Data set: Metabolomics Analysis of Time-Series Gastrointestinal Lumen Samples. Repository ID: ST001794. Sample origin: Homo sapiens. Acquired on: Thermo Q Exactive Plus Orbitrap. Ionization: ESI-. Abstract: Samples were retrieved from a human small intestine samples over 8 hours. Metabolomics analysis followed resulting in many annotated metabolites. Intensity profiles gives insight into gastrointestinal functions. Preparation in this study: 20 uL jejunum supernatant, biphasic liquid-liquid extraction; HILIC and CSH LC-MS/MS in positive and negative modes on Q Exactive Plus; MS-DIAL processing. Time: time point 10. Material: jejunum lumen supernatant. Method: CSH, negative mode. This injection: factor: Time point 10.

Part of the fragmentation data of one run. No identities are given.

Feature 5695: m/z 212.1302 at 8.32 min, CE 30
92.049 (32)
134.027 (5)
136.042 (22)
141.000 (34)
146.096 (47)
148.112 (100)
156.011 (22)

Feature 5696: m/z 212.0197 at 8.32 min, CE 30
92.049 (33)
134.026 (5)
136.042 (21)
141.000 (31)
146.096 (47)
148.112 (100)
156.011 (21)

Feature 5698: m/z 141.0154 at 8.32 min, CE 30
78.720 (100)
88.830 (86)

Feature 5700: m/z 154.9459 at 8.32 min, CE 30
72.991 (10)
73.028 (2)
107.950 (1)
154.946 (100)

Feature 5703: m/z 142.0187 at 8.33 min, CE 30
84.279 (88)
84.883 (99)
133.274 (100)

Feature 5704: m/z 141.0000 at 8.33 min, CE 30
84.439 (92)
137.354 (100)

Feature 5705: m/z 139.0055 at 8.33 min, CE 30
96.958 (100)
97.907 (4)
106.970 (5)
128.959 (5)
139.005 (33)

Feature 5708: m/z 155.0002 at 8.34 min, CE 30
72.992 (100)
100.085 (15)
122.989 (16)

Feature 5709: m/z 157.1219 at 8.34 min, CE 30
75.007 (19)
89.023 (4)
93.052 (9)
98.938 (19)
113.096 (5)
113.925 (74)
157.122 (100)

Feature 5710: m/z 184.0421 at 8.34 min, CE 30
76.968 (6)
78.984 (1)
94.979 (1)
103.941 (1)
166.031 (9)
182.026 (2)
184.042 (100)

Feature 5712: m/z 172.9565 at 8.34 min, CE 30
154.946 (100)
172.956 (20)

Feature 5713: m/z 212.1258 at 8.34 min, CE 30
92.049 (31)
134.027 (5)
136.042 (23)
141.000 (33)
146.096 (49)
148.112 (100)
156.011 (23)
212.123 (9)

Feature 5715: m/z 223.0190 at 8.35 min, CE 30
141.015 (100)

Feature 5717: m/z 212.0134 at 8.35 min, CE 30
92.049 (32)
134.027 (6)
136.042 (26)
141.000 (31)
146.096 (48)
148.112 (100)
156.011 (22)

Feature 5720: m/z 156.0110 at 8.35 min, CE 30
78.972 (2)
79.980 (2)
92.049 (46)
156.011 (100)

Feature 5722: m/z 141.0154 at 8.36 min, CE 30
88.644 (95)
132.545 (100)

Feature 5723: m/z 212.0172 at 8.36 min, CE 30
92.049 (32)
134.026 (5)
136.042 (28)
141.000 (35)
146.096 (49)
148.112 (100)
156.011 (24)

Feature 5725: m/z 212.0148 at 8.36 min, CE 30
92.049 (29)
134.026 (6)
136.042 (23)
141.000 (34)
146.096 (49)
148.112 (100)
156.011 (22)

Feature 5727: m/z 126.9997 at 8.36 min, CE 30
73.303 (86)
113.093 (100)

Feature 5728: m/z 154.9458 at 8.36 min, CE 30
72.991 (10)
73.028 (1)
109.143 (1)
111.912 (1)
154.946 (100)

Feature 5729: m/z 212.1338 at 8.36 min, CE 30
92.049 (35)
136.042 (26)
141.000 (37)
146.096 (45)
148.112 (100)
156.011 (25)

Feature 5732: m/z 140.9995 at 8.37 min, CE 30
79.740 (81)
80.387 (83)
105.898 (94)
119.150 (83)
126.674 (100)

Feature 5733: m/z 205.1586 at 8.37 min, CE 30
87.605 (2)
88.827 (2)
162.892 (3)
201.221 (2)
205.159 (100)

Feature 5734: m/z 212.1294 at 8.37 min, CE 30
92.049 (34)
134.026 (6)
136.042 (21)
141.000 (34)
146.096 (46)
148.112 (100)
156.011 (24)

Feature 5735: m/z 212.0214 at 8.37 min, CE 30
92.049 (33)
134.027 (5)
136.042 (22)
141.000 (30)
146.096 (44)
148.112 (100)
156.011 (20)

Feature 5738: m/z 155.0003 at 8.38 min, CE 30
72.992 (100)
73.028 (15)
110.142 (12)

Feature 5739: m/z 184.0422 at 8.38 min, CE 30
76.968 (6)
80.065 (1)
94.979 (2)
166.032 (10)
182.026 (2)
184.042 (100)

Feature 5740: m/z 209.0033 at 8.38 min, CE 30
76.969 (6)
84.989 (6)
115.967 (5)
127.000 (100)
129.983 (5)
141.016 (27)
144.848 (5)
166.983 (7)

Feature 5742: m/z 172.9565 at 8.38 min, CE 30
154.946 (100)
172.956 (20)

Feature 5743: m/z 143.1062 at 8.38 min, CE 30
71.435 (19)
101.246 (21)
143.106 (100)

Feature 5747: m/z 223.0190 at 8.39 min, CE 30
141.015 (100)

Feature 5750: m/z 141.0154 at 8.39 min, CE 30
91.842 (91)
101.471 (86)
110.104 (100)

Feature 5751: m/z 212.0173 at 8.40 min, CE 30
92.049 (34)
134.027 (6)
136.042 (25)
141.000 (35)
146.096 (49)
148.112 (100)
156.011 (23)

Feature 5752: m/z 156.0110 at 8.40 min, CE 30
78.972 (3)
79.979 (4)
92.049 (46)
156.011 (100)

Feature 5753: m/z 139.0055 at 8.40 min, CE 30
96.958 (100)
131.608 (4)
139.005 (29)

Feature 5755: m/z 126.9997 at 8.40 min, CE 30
102.774 (100)

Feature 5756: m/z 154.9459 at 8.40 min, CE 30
72.992 (12)
73.028 (1)
154.946 (100)

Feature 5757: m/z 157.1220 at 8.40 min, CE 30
75.007 (17)
89.023 (3)
92.049 (3)
93.053 (8)
98.938 (17)
113.096 (3)
113.925 (81)
157.122 (100)

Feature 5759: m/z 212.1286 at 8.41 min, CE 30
92.049 (31)
136.042 (19)
141.000 (32)
146.096 (46)
148.112 (100)
156.011 (19)

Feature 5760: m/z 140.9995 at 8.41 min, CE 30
77.498 (100)
99.980 (93)

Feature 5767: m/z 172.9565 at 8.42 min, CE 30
154.946 (100)
172.957 (20)

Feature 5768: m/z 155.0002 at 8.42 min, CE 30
72.992 (100)
107.466 (13)

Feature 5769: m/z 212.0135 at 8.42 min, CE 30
92.049 (28)
134.026 (6)
136.042 (25)
141.000 (28)
146.096 (45)
148.112 (100)
156.011 (19)

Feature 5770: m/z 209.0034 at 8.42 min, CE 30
127.000 (100)
141.016 (22)
166.982 (8)
191.055 (8)
203.070 (7)

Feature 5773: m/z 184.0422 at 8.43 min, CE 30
76.968 (4)
94.979 (2)
132.939 (1)
166.031 (9)
182.027 (2)
184.042 (100)

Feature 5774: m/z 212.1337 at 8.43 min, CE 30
92.049 (33)
134.027 (8)
136.042 (23)
141.000 (34)
146.096 (50)
148.112 (100)
156.011 (20)

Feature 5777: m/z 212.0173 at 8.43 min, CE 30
92.049 (31)
134.027 (5)
136.042 (25)
141.000 (35)
146.096 (45)
148.112 (100)
156.011 (21)

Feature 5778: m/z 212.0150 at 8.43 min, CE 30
92.049 (32)
134.027 (7)
136.042 (21)
141.000 (34)
146.096 (46)
148.112 (100)
156.011 (20)
212.012 (8)

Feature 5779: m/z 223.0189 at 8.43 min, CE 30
99.005 (6)
141.015 (100)

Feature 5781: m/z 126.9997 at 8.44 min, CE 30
76.445 (100)
81.582 (89)
85.018 (92)
114.412 (80)

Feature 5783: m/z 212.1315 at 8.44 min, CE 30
92.049 (33)
93.033 (5)
134.027 (4)
136.042 (23)
141.000 (36)
146.096 (44)
148.112 (100)
156.011 (22)
